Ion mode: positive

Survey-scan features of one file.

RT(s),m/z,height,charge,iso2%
119,479.067,3.4e3,2,-
119,552.735,3.2e3,2,-
119,502.765,2.9e3,2,-
119,590.125,8.9e3,-,-
119,452.093,4.7e3,2,-
119,430.203,4.7e3,-,-
119,305.085,4.4e3,-,-
119,328.696,4.2e3,2,-
119,460.090,3.9e3,-,-
119,350.705,3.8e3,2,-
119,427.192,3.2e3,2,-
119,314.538,3.1e3,2,-
119,256.174,3.1e3,-,-
119,408.222,1.2e4,2,-
119,265.080,9.4e3,-,-
119,509.220,4.8e3,2,-
119,465.703,4.8e3,-,-
119,443.724,3.6e3,2,-
119,419.214,2.6e3,-,-
120,370.209,4.3e3,-,-
120,430.740,3.6e3,2,-
120,257.979,1.0e4,-,-
120,239.966,5.3e3,-,-
120,258.133,2.6e3,-,-
120,271.916,2.5e3,-,-
120,573.255,2.4e3,2,-
120,612.757,4.2e3,2,-
120,602.271,3.4e3,-,-
121,546.804,1.0e4,2,-
121,377.523,4.3e3,3,-
121,298.042,4.0e3,-,-
121,565.780,2.5e3,-,-
121,423.138,2.4e3,-,-
121,198.942,1.5e4,1,-
121,407.216,1.2e4,-,-
121,318.878,9.0e3,-,-
121,350.836,7.7e3,-,-
121,100.113,6.1e3,-,-
121,77.038,5.8e3,-,-
121,297.924,5.2e3,-,-
121,400.233,2.8e3,-,-
121,185.022,1.2e4,-,-
121,381.700,7.9e3,2,-
122,145.001,3.6e3,-,-
122,326.143,3.8e3,-,-
122,315.678,3.1e3,2,-
122,394.220,2.9e3,2,-
123,236.986,2.7e3,-,-
123,472.240,1.5e4,1,-
123,438.743,3.2e3,-,-
123,247.128,2.8e3,-,-
123,258.130,2.7e3,-,-
123,137.046,2.4e3,-,-
124,311.122,4.4e3,-,-
124,276.181,3.7e3,-,-
124,204.045,2.9e3,-,-
124,495.261,2.5e3,2,-
124,236.073,4.6e3,-,-
124,271.916,3.4e3,-,-
125,257.975,1.1e4,1,-
125,360.201,9.0e3,3,-
125,279.092,6.2e3,-,-
125,392.712,3.1e3,-,-
125,381.720,2.4e3,-,-
126,302.196,2.7e3,-,-
126,172.071,4.6e3,-,-
126,261.064,1.1e4,-,-
127,239.082,1.6e4,-,-
127,261.067,1.1e4,-,-
127,242.100,7.6e3,-,-
127,150.050,2.8e3,-,-
127,294.226,2.4e3,-,-
127,239.085,1.5e4,-,-
127,233.077,1.2e4,-,-
127,217.369,8.9e3,-,-
127,201.129,5.3e3,-,-
127,317.102,3.5e3,-,-
127,299.090,3.4e3,-,-
127,133.084,2.9e3,-,-
127,173.929,2.6e3,-,-
127,117.038,2.5e3,-,-
129,409.170,4.1e3,2,-
129,220.023,6.1e3,-,-
129,424.193,5.4e3,2,-
129,298.044,3.7e3,-,-
129,461.250,3.5e3,2,-
129,201.123,2.4e3,-,-
129,247.128,9.2e3,-,-
129,450.263,8.4e3,2,-
129,202.012,6.2e3,-,-
130,218.974,3.0e3,-,-
130,177.953,3.6e3,-,-
130,258.130,2.6e3,-,-
131,218.151,5.2e3,-,-
131,390.207,2.5e3,-,-
131,506.462,2.4e3,-,-
131,263.154,2.4e3,-,-
131,406.234,3.8e3,3,-
131,118.122,6.4e3,-,-
131,236.073,4.5e3,-,-
